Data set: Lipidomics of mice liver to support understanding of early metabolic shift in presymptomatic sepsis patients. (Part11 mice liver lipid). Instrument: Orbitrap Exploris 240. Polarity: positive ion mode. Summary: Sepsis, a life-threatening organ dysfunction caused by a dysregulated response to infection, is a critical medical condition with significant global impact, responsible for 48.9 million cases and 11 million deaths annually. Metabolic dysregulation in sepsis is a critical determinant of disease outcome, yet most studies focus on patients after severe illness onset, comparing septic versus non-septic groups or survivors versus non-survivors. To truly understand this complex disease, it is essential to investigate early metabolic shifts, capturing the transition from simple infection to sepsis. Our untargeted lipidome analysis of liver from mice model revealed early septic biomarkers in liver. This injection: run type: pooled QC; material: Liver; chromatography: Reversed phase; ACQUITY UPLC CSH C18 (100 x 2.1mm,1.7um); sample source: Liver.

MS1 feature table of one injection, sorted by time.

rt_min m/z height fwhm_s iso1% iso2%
13.34 769.234 6.9e5 5 - -
13.34 804.929 6.4e5 7 86 -
13.34 821.355 6.4e5 6 - -
13.34 950.907 5.8e5 5 - -
13.34 780.797 5.6e5 5 - -
13.34 1178.193 4.7e5 10 107 -
13.34 1258.187 4.7e5 9 - -
13.34 848.506 3.7e5 3 - -
13.35 1116.356 1.1e6 12 - -
13.35 1255.190 1.0e6 14 103 -
13.35 746.556 7.0e5 8 - -
13.35 779.021 7.0e5 3 - -
13.35 796.921 6.5e5 6 - -
13.36 1222.250 1.1e6 20 121 -
13.36 936.268 9.4e5 3 90 64
13.36 774.244 9.1e5 5 - -
13.36 964.301 8.6e5 3 83 -
13.36 1254.190 6.7e5 12 - -
13.36 638.656 6.6e5 11 - -
13.36 834.119 6.4e5 8 - -
13.36 798.256 6.0e5 6 - -
13.36 803.264 5.8e5 5 - -
13.36 783.079 5.6e5 3 - -
13.36 788.468 5.6e5 6 94 -
13.36 835.733 5.5e5 3 - -
13.36 812.100 4.6e5 7 - -
13.36 765.900 4.5e5 6 - -
13.36 895.296 4.2e5 5 - -
13.37 565.567 1.2e6 8 43 -
13.37 985.729 9.2e5 6 - -
13.37 1236.263 7.8e5 19 107 -
13.37 824.278 7.0e5 4 116 -
13.37 793.474 6.5e5 6 - -
13.37 814.603 6.0e5 3 84 -
13.37 814.712 5.4e5 5 - -
13.37 482.405 4.0e5 12 - -
13.37 1217.148 3.8e5 10 - -
13.37 725.541 3.7e5 5 - -
13.37 832.113 3.7e5 5 - -
13.37 526.431 3.6e5 12 - -
13.38 1132.276 1.7e6 7 98 -
13.38 802.633 1.5e6 6 56 -
13.38 1027.179 1.5e6 5 93 101
13.38 772.584 1.2e6 6 - -
13.38 840.650 1.1e6 5 53 -
13.38 748.621 9.1e5 5 - -
13.38 843.625 8.3e5 6 - -
13.38 775.573 7.7e5 11 - -
13.38 762.563 6.3e5 7 - -
13.38 786.599 5.4e5 10 - -
13.38 985.530 5.3e5 6 - -
13.38 962.316 5.1e5 10 - -
13.38 974.124 4.9e5 5 - -
13.38 863.141 4.8e5 9 - -
13.38 1212.895 4.8e5 7 - -
13.38 1329.214 4.8e5 10 - -
13.38 758.567 4.7e5 9 - -
13.38 791.695 4.4e5 5 - -
13.38 1008.949 4.4e5 4 - -
13.40 1086.250 4.6e6 6 106 98
13.40 758.222 3.6e6 4 71 55
13.40 1162.283 3.6e6 12 109 -
13.40 1049.155 3.3e6 6 - -
13.40 1165.283 2.6e6 7 60 33
13.40 1065.132 2.3e6 6 101 104
13.40 1195.312 2.0e6 5 42 -
13.40 1180.298 9.2e5 6 - -
13.40 780.590 9.2e5 4 - -
13.40 709.514 8.8e5 20 - -
13.40 997.341 7.4e5 8 - -
13.40 1099.216 6.4e5 4 - -
13.40 1045.313 6.2e5 3 - -
13.40 997.141 5.9e5 7 - -
13.40 1020.758 5.5e5 5 - -
13.40 800.671 4.9e5 4 - -
13.40 1201.213 4.8e5 7 - -
13.40 853.634 4.8e5 5 - -
13.40 843.797 4.3e5 7 - -
13.41 1050.150 4.5e6 6 100 74
13.41 662.572 1.8e6 9 55 -
13.41 804.592 1.7e6 5 44 -
13.41 667.528 1.4e6 4 47 -
13.41 937.126 1.3e6 4 79 59
13.41 800.267 1.2e6 5 68 57
13.41 1011.168 1.0e6 5 47 -
13.41 1070.218 9.8e5 5 95 -
13.41 1257.189 6.8e5 14 - -
13.41 1008.749 6.6e5 6 - -
13.41 1032.168 5.5e5 5 - -
13.41 1020.354 4.5e5 8 - -
13.41 1031.762 4.3e5 6 - -
13.42 794.312 9.8e5 3 54 -
13.42 1209.275 8.9e5 16 - -
13.42 1226.245 5.8e5 9 - -
13.42 1055.384 4.6e5 5 - -
13.42 750.852 3.7e5 6 - -
13.42 671.224 3.6e5 3 - -
13.43 818.194 1.6e6 4 74 45
13.43 1043.775 6.5e5 8 - -
13.43 955.303 5.3e5 3 - -
13.43 1179.194 5.0e5 3 72 -
13.43 945.200 4.3e5 3 - -
13.43 629.512 4.0e5 3 - -
13.44 1034.380 4.7e6 3 93 75
13.44 1148.311 7.1e5 3 110 109
13.44 1268.242 6.0e5 8 114 -
13.44 1212.268 4.1e5 8 - -
13.44 862.975 3.9e5 5 - -
13.44 801.163 3.8e5 7 - -
13.45 774.636 7.8e5 6 - -
13.45 767.288 4.3e5 3 - -
13.45 368.425 4.2e5 16 - -
13.46 685.436 6.9e5 20 - -
13.46 728.265 5.9e5 4 69 -
13.46 1066.995 4.8e5 4 - -
13.46 834.292 4.8e5 3 - -
13.46 1055.586 4.2e5 3 - -
13.46 665.460 3.5e5 5 - -
13.47 758.854 7.5e5 4 - -
13.47 852.266 7.2e5 14 - -
13.47 911.514 4.5e5 3 - -
13.47 904.334 3.6e5 3 - -
13.47 775.437 3.5e5 4 - -
13.47 580.567 3.5e5 3 - -
13.48 877.160 1.9e6 4 89 69
13.48 1090.011 5.3e5 3 - -
13.48 814.337 4.6e5 3 - -
13.48 796.311 4.2e5 3 - -
13.48 1168.280 4.0e5 4 - -
13.48 882.326 3.7e5 5 - -
13.48 882.157 3.5e5 3 - -
13.49 1120.223 3.8e6 4 57 44
13.49 1118.222 3.5e6 4 80 -
13.49 1010.251 3.1e6 3 102 -
13.49 1176.293 2.7e6 5 86 81
13.49 1084.344 2.6e6 3 93 106
13.49 1140.208 1.9e6 3 103 84
13.49 664.458 1.1e6 22 - -
13.49 1155.182 1.1e6 4 114 102
13.49 1174.286 1.1e6 5 - -
13.49 802.249 6.4e5 3 - -
13.49 1054.312 5.0e5 3 - -
13.49 1025.263 3.7e5 3 - -
13.50 1103.194 7.4e5 5 93 62
13.50 1181.295 6.1e5 4 - -
13.50 300.145 5.4e5 18 - -
13.50 804.247 5.0e5 3 - -
13.50 850.669 4.5e5 3 - -
13.50 625.237 3.5e5 4 - -
13.51 548.504 1.6e6 8 43 -
13.51 1284.275 1.5e6 5 - -
13.51 1296.344 7.5e5 5 - -
13.51 624.557 6.9e5 5 - -
13.51 1373.361 4.7e5 5 - -
13.51 741.195 4.4e5 3 73 -
13.51 1216.152 4.1e5 3 111 -
13.51 964.781 3.8e5 6 - -
13.53 862.287 5.1e6 4 80 64
13.53 980.333 4.3e6 4 87 85
13.53 945.199 3.8e6 3 76 78
13.53 998.290 3.4e6 5 92 88
13.53 929.222 3.1e6 3 92 95
13.53 1285.276 2.1e6 6 83 61
13.53 1342.336 8.6e5 5 55 -
13.53 1446.158 8.3e5 8 137 -
13.53 1300.339 6.1e5 5 - -
13.53 1239.264 6.0e5 18 - -
13.53 1201.174 5.9e5 4 - -
13.53 1192.241 5.4e5 3 - -
13.53 610.184 3.7e5 7 - -
13.54 686.572 4.0e6 4 56 14
13.54 691.527 2.7e6 4 45 -
13.54 1386.193 1.5e6 3 132 -
13.54 950.285 1.5e6 3 96 -
13.54 707.500 1.3e6 4 - -
13.54 1297.344 1.1e6 5 93 -
13.54 824.652 9.9e5 5 74 -
13.54 438.379 3.6e5 3 - -
13.55 1256.281 5.7e5 16 - -
13.55 1043.228 5.5e5 6 - -
13.56 908.281 4.3e6 3 85 86
13.56 1058.254 4.2e6 6 105 -
13.56 990.242 2.4e6 3 - -
13.56 1007.344 1.9e6 3 - -
13.56 288.922 8.6e5 20 - -
13.56 1346.240 8.0e5 14 - -
13.56 1344.239 7.7e5 8 - -
13.56 1271.241 7.0e5 10 - -
13.57 1008.361 5.2e6 3 - -
13.57 1139.256 4.8e6 10 35 -
13.57 890.231 4.5e6 2 69 45
13.57 889.232 4.2e6 3 - -
13.57 968.447 3.7e6 3 - -
13.57 967.449 3.5e6 3 - -
13.57 993.331 2.3e6 3 - -
13.59 1370.362 3.3e6 6 121 105
13.60 1172.342 3.0e6 3 - -
13.60 415.036 3.0e6 4 - -
13.60 286.587 2.7e6 3 - -
13.60 227.450 2.1e6 5 - -
